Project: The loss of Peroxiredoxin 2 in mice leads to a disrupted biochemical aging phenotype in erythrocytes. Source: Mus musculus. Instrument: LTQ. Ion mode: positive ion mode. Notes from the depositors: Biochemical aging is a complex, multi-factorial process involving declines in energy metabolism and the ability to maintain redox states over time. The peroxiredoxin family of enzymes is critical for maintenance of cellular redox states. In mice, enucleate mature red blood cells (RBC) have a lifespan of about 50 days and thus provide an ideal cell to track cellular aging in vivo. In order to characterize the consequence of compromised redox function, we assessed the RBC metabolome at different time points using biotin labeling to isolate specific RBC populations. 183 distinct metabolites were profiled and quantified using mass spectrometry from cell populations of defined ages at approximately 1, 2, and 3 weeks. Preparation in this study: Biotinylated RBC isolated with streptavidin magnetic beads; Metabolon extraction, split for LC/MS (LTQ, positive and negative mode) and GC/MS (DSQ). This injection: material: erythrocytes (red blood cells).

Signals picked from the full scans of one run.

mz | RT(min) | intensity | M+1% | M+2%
653.5 | 5.79 | 1.2e4 | - | -
438.2 | 5.79 | 1.2e4 | - | -
447.8 | 5.79 | 1.1e4 | - | -
873.8 | 5.79 | 9.1e3 | - | -
252.1 | 5.79 | 8.7e3 | - | -
721.2 | 5.79 | 6.6e3 | - | -
467.2 | 5.79 | 3.8e4 | - | -
826.7 | 5.79 | 2.6e4 | 41 | -
434.4 | 5.79 | 2.5e4 | - | -
740.2 | 5.79 | 2.4e4 | - | -
886.6 | 5.79 | 2.2e4 | - | -
871.0 | 5.79 | 2.1e4 | 74 | -
332.2 | 5.79 | 1.9e4 | - | -
378.3 | 5.79 | 1.8e4 | - | -
859.5 | 5.79 | 1.8e4 | - | -
680.2 | 5.79 | 1.7e4 | - | -
741.5 | 5.79 | 1.7e4 | 67 | -
533.3 | 5.79 | 1.7e4 | - | -
854.8 | 5.79 | 1.6e4 | - | -
755.7 | 5.79 | 1.5e4 | - | -
222.2 | 5.79 | 1.4e4 | - | -
451.0 | 5.79 | 1.3e4 | - | -
837.5 | 5.79 | 1.2e4 | - | -
534.4 | 5.79 | 1.1e4 | - | -
935.4 | 5.79 | 9.7e3 | - | -
893.7 | 5.79 | 8.9e3 | - | -
461.3 | 5.79 | 8.7e3 | - | -
560.2 | 5.79 | 8.2e3 | - | -
726.3 | 5.79 | 7.8e3 | - | -
869.5 | 5.80 | 5.1e4 | - | -
361.7 | 5.80 | 4.1e4 | - | -
850.7 | 5.80 | 2.7e4 | 77 | -
300.2 | 5.80 | 2.5e4 | - | -
177.0 | 5.80 | 2.0e4 | - | -
304.3 | 5.80 | 1.8e4 | - | -
308.2 | 5.80 | 1.7e4 | - | -
219.2 | 5.80 | 1.7e4 | - | -
230.2 | 5.80 | 1.6e4 | - | -
428.1 | 5.80 | 1.5e4 | - | -
348.2 | 5.80 | 1.3e4 | - | -
